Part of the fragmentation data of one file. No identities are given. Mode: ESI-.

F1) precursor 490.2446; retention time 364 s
	61.988 | 47%
	202.079 | 14%
	279.233 | 24%
	427.249 | 100%

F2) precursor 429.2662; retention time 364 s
	202.079 | 6%
	208.074 | 8%
	429.261 | 100%

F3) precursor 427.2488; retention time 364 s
	202.079 | 3%
	427.249 | 100%

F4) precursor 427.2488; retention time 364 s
	202.079 | 12%
	427.249 | 100%

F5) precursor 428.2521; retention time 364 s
	61.988 | 24%
	428.253 | 100%

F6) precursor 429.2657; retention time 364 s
	427.249 | 100%
	429.266 | 20%

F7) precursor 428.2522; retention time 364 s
	427.249 | 100%
	428.252 | 34%

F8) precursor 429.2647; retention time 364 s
	136.053 | 1%
	164.048 | 2%
	176.048 | 2%
	177.056 | 1%
	178.063 | 1%
	202.079 | 4%
	208.038 | 1%
	208.074 | 9%
	353.248 | 1%
	385.275 | 1%
	429.261 | 100%

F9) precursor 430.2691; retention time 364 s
	429.264 | 100%
	430.269 | 33%

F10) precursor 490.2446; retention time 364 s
	427.249 | 100%
	428.252 | 27%
	490.245 | 18%

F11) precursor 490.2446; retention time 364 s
	61.988 | 43%
	202.079 | 16%
	279.233 | 28%
	427.249 | 100%

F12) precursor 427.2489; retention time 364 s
	202.079 | 2%
	427.249 | 100%

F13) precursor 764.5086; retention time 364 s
	764.509 | 100%

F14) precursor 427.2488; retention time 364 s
	202.079 | 2%
	427.249 | 100%

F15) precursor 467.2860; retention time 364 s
	467.286 | 100%

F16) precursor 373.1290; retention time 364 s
	373.129 | 100%

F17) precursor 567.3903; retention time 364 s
	61.988 | 31%
	193.160 | 14%
	202.079 | 21%
	235.170 | 83%
	279.160 | 100%

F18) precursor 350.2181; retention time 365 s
	61.988 | 100%
	202.079 | 11%
	287.223 | 7%

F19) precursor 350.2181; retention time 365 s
	61.988 | 100%
	202.079 | 20%

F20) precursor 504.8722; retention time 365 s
	502.875 | 44%
	504.872 | 100%

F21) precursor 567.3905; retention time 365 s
	61.988 | 7%
	202.079 | 11%
	235.170 | 22%
	279.160 | 100%

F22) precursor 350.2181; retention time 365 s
	61.988 | 100%
	202.079 | 8%
	287.223 | 7%

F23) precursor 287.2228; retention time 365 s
	287.223 | 100%

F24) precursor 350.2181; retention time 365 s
	287.223 | 100%
	288.226 | 17%
	350.218 | 16%

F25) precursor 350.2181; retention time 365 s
	61.988 | 100%
	202.079 | 12%

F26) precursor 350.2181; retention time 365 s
	61.988 | 100%
	202.079 | 26%

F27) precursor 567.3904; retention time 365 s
	61.988 | 4%
	202.079 | 12%
	235.170 | 20%
	279.160 | 100%

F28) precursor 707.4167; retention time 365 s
	707.417 | 100%

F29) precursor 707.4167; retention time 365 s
	202.079 | 29%
	235.171 | 18%
	279.160 | 100%
	427.249 | 100%

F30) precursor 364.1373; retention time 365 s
	279.160 | 100%
	280.164 | 17%
	287.223 | 26%
	288.226 | 5%

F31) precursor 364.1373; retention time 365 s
	235.171 | 41%
	279.160 | 100%
	364.138 | 66%

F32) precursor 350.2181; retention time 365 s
	61.988 | 100%
	202.079 | 15%
	287.223 | 7%

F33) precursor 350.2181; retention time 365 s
	61.988 | 100%
	202.079 | 19%

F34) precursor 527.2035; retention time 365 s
	527.204 | 100%

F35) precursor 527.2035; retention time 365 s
	61.988 | 100%
	202.079 | 5%
	220.061 | 6%
	464.208 | 11%

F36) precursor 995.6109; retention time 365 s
	995.611 | 100%

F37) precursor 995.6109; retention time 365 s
	196.038 | 6%
	279.233 | 61%
	476.278 | 100%
	477.281 | 6%
	995.611 | 35%

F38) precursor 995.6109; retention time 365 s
	196.038 | 5%
	279.233 | 56%
	476.278 | 100%
	477.282 | 7%
	995.611 | 38%

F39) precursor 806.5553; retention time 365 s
	241.217 | 8%
	287.223 | 100%
	288.226 | 4%
	806.555 | 29%

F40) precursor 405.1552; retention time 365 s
	405.155 | 100%

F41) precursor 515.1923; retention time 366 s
	515.192 | 100%

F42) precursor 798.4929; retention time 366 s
	798.493 | 100%

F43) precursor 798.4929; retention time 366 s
	235.171 | 24%
	279.161 | 100%
	798.494 | 12%

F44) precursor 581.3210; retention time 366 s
	61.988 | 100%
	202.079 | 4%
	504.310 | 5%
	581.321 | 55%

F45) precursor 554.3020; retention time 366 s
	554.302 | 100%

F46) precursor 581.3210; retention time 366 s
	564.331 | 100%
	565.334 | 32%
	566.337 | 7%
	581.321 | 7%

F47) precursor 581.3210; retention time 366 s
	61.988 | 100%
	202.079 | 7%
	504.310 | 6%
	581.321 | 54%

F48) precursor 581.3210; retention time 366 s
	61.988 | 100%
	202.079 | 5%
	504.309 | 5%
	581.321 | 58%

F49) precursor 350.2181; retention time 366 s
	61.988 | 100%
	202.079 | 16%

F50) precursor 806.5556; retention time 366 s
	806.555 | 100%

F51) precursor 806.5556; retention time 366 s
	241.217 | 8%
	287.223 | 100%
	806.555 | 33%

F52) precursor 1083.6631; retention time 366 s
	1083.663 | 100%

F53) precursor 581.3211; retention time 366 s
	61.988 | 100%
	202.079 | 6%
	504.310 | 5%
	581.320 | 59%

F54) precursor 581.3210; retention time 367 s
	61.988 | 100%

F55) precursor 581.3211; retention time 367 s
	61.988 | 100%
	202.079 | 11%
	581.321 | 50%

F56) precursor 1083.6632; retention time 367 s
	224.069 | 7%
	279.233 | 72%
	504.310 | 100%
	505.316 | 6%
	564.331 | 95%
	565.334 | 6%
	1083.663 | 11%

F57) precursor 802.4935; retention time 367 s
	802.493 | 100%

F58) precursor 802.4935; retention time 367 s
	202.079 | 5%
	255.233 | 26%
	279.233 | 70%
	695.472 | 21%
	742.539 | 100%
	743.542 | 8%

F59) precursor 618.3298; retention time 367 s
	618.330 | 100%

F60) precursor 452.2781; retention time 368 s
	452.278 | 100%

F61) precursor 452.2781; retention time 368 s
	255.233 | 100%
	452.278 | 71%

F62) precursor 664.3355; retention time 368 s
	664.335 | 100%

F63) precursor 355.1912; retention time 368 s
	355.191 | 100%
